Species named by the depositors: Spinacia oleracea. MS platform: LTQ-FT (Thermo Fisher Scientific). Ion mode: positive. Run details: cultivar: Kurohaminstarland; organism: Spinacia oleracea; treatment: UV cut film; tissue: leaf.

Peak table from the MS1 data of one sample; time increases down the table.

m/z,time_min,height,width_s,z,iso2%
1119.729,17.99,2.1e4,63,-,-
502.596,17.99,1.3e4,7,-,-
394.897,17.99,1.2e4,11,-,-
460.714,17.99,1.2e4,7,-,-
1095.879,17.99,9.3e3,9,-,-
550.178,17.99,8.1e3,7,-,-
791.295,18.05,2.9e4,7,2,-
791.043,18.05,2.1e4,7,2,-
1105.705,18.05,1.0e4,22,-,-
392.222,18.05,9.4e3,9,-,-
614.290,18.09,1.6e4,24,-,-
1135.324,18.09,1.5e4,9,-,-
552.868,18.09,1.5e4,19,-,-
309.998,18.09,9.0e3,26,-,-
642.223,18.09,8.8e3,13,-,-
657.168,18.12,2.6e4,7,1,-
236.184,18.12,1.7e4,28,-,-
469.354,18.12,8.9e3,45,1,-
691.086,18.18,1.8e4,22,-,-
789.802,18.18,1.3e4,19,-,-
425.287,18.18,1.2e4,24,-,-
921.427,18.18,1.0e4,22,-,-
789.815,18.21,1.0e4,15,-,-
308.001,18.21,7.6e3,11,-,-
288.135,18.24,1.8e4,8,-,-
695.549,18.24,1.8e4,8,-,-
696.350,18.24,1.5e4,8,-,-
579.791,18.24,1.4e4,8,3,-
552.880,18.24,9.0e3,20,-,-
579.959,18.27,2.5e4,8,3,-
696.150,18.27,2.4e4,9,-,-
614.300,18.27,1.9e4,22,-,-
1303.381,18.30,2.7e4,8,1,-
691.099,18.30,1.3e4,19,-,-
394.914,18.30,9.7e3,9,-,-
460.733,18.30,8.1e3,11,-,-
623.198,18.30,7.5e3,11,-,-
674.143,18.33,2.1e4,6,-,-
673.942,18.33,1.4e4,7,-,-
674.344,18.33,1.3e4,9,-,-
541.282,18.33,9.8e3,24,-,-
883.621,18.33,7.5e3,7,-,-
1112.085,18.37,2.8e4,7,-,-
268.082,18.37,2.1e4,11,1,-
1112.284,18.37,1.7e4,7,-,-
1112.486,18.37,1.6e4,7,-,-
1054.051,18.37,1.5e4,9,3,-
1111.685,18.37,1.4e4,7,-,-
457.113,18.40,1.9e4,9,-,-
369.166,18.40,1.7e4,6,-,-
789.776,18.40,1.4e4,7,-,-
614.268,18.43,1.6e4,14,-,-
460.707,18.43,8.8e3,14,-,-
963.698,18.46,2.4e4,7,-,-
964.033,18.46,2.0e4,7,-,-
440.149,18.49,3.1e4,9,-,-
724.171,18.49,1.3e4,7,-,-
614.257,18.52,2.2e4,11,-,-
691.037,18.52,2.1e4,19,-,-
818.273,18.52,1.8e4,8,-,-
801.247,18.52,1.8e4,13,-,-
425.259,18.52,1.5e4,7,-,-
460.696,18.52,1.3e4,8,-,-
591.172,18.52,1.2e4,15,-,-
1171.338,18.52,9.9e3,8,-,-
723.897,18.52,9.6e3,8,-,-
1117.685,18.54,2.1e4,8,-,-
1118.094,18.54,1.9e4,6,-,-
588.177,18.54,1.8e4,8,-,-
368.575,18.54,1.1e4,16,-,-
818.413,18.54,7.6e3,11,-,-
165.742,18.57,2.5e4,6,-,-
502.607,18.57,2.0e4,11,-,-
394.908,18.57,1.9e4,10,-,-
461.206,18.57,1.9e4,6,-,-
394.898,18.57,1.7e4,8,-,-
425.276,18.57,1.6e4,15,-,-
460.715,18.57,1.4e4,18,-,-
368.573,18.57,1.3e4,25,-,-
539.576,18.57,9.3e3,15,-,-
308.001,18.57,9.0e3,17,-,-
1117.290,18.57,8.2e3,6,1,-
552.860,18.59,2.5e4,16,-,-
921.415,18.59,2.0e4,10,-,-
502.600,18.59,1.9e4,10,-,-
460.721,18.59,1.8e4,15,-,-
341.160,18.59,1.5e4,10,-,-
425.284,18.59,1.5e4,8,-,-
1120.732,18.59,1.0e4,64,-,-
325.217,18.59,8.7e3,17,-,-
345.545,18.59,7.8e3,13,-,-
394.903,18.62,1.6e4,22,-,-
951.264,18.62,1.1e4,6,-,-
812.423,18.62,9.3e3,15,-,-
573.314,18.65,2.8e4,11,-,-
1105.682,18.68,2.4e4,38,-,-
502.578,18.71,3.1e4,5,-,-
394.884,18.71,2.9e4,9,-,-
425.264,18.71,2.3e4,12,-,-
368.564,18.71,2.2e4,15,-,-
359.740,18.71,2.2e4,12,-,-
359.730,18.71,1.9e4,18,-,-
394.877,18.71,1.5e4,15,-,-
215.843,18.71,1.5e4,12,-,-
327.712,18.71,1.3e4,10,-,-
179.867,18.71,1.2e4,22,-,-
541.281,18.71,1.2e4,17,-,-
801.023,18.71,9.8e3,9,-,-
1048.774,18.73,3.1e4,7,3,-
786.543,18.73,3.0e4,7,-,-
787.294,18.73,3.0e4,9,-,-
539.599,18.73,2.7e4,7,-,-
524.207,18.73,2.7e4,7,-,-
394.893,18.73,2.7e4,15,-,-
502.585,18.73,2.7e4,9,-,-
269.800,18.73,2.4e4,7,-,-
460.701,18.73,2.3e4,9,-,-
460.706,18.73,2.2e4,12,-,-
539.588,18.73,2.2e4,14,-,-
1048.939,18.73,2.1e4,7,2,-
539.605,18.73,2.1e4,18,-,-
269.803,18.73,2.1e4,10,-,-
215.842,18.73,2.1e4,10,-,-
349.581,18.73,2.1e4,7,-,-
215.841,18.73,2.0e4,10,-,-
349.693,18.73,2.0e4,7,-,-
359.733,18.73,2.0e4,10,-,-
368.569,18.73,2.0e4,12,-,-
368.561,18.73,1.9e4,7,-,-
269.805,18.73,1.8e4,9,-,-
349.684,18.73,1.7e4,7,-,-
179.868,18.73,1.7e4,14,-,-
179.869,18.73,1.5e4,12,-,-
154.173,18.73,1.4e4,12,-,-
800.771,18.73,1.4e4,9,-,-
1097.703,18.73,1.2e4,7,-,-
154.173,18.73,1.2e4,12,-,-
223.477,18.73,1.2e4,10,-,-
309.998,18.73,1.1e4,25,-,-
307.140,18.73,1.1e4,10,-,-
345.532,18.73,1.0e4,15,-,-
325.208,18.73,1.0e4,14,-,-
1048.798,18.73,9.2e3,7,-,-
327.715,18.73,8.6e3,15,-,-
818.915,18.73,8.2e3,9,-,-
394.898,18.76,2.5e4,17,-,-
921.396,18.76,2.5e4,12,-,-
425.270,18.76,2.3e4,12,-,-
1048.292,18.76,2.0e4,7,3,-
345.536,18.76,1.1e4,14,-,-
269.798,18.76,1.0e4,20,-,-
345.541,18.76,7.9e3,20,-,-
1172.344,18.79,1.2e4,7,-,-
381.036,18.79,8.5e3,23,-,-
793.430,18.79,7.9e3,5,-,-
406.165,18.82,2.8e4,30,-,-
634.944,18.82,2.5e4,9,-,-
236.184,18.82,1.9e4,38,-,-
657.215,18.82,1.6e4,7,-,-
635.145,18.82,1.5e4,9,-,-
394.914,18.82,1.1e4,28,-,-
350.117,18.85,2.1e4,14,1,-
614.294,18.85,1.8e4,17,-,-
460.723,18.85,9.5e3,10,-,-
921.421,18.88,1.0e4,16,-,-
428.192,18.88,1.0e4,10,-,-
540.613,18.91,2.9e4,248,1,-
368.577,18.91,7.7e3,10,-,-
819.220,18.93,1.4e4,7,-,-
1105.710,18.93,1.1e4,15,-,-
309.998,18.93,8.3e3,43,-,-
612.210,18.93,8.1e3,39,-,-
552.872,18.96,1.6e4,18,-,-
789.812,18.96,1.5e4,30,-,-
782.057,18.96,1.3e4,9,3,-
460.728,18.96,9.5e3,35,-,-
425.288,18.96,9.2e3,11,-,-
471.187,18.99,2.4e4,9,-,-
451.164,18.99,2.0e4,7,-,-
614.319,18.99,1.8e4,20,-,-
552.887,18.99,1.4e4,14,-,-
613.218,18.99,1.3e4,7,-,-
469.175,18.99,1.3e4,9,-,-
502.625,18.99,1.2e4,14,-,-
1172.580,18.99,1.0e4,7,2,-
669.184,18.99,8.0e3,7,-,-
1289.364,19.02,1.5e4,6,-,-
789.825,19.02,1.5e4,7,-,-
552.880,19.02,1.5e4,9,-,-
394.917,19.02,1.3e4,11,-,-
502.618,19.02,1.2e4,14,-,-
425.294,19.02,1.1e4,14,-,-
460.735,19.02,1.1e4,20,-,-
1382.155,19.02,1.0e4,11,-,-
368.589,19.02,8.2e3,14,-,-
614.308,19.05,1.8e4,14,-,-
691.095,19.05,1.7e4,11,-,-
350.117,19.09,1.9e4,13,-,-
394.922,19.09,1.1e4,23,-,-
425.300,19.09,9.8e3,9,-,-
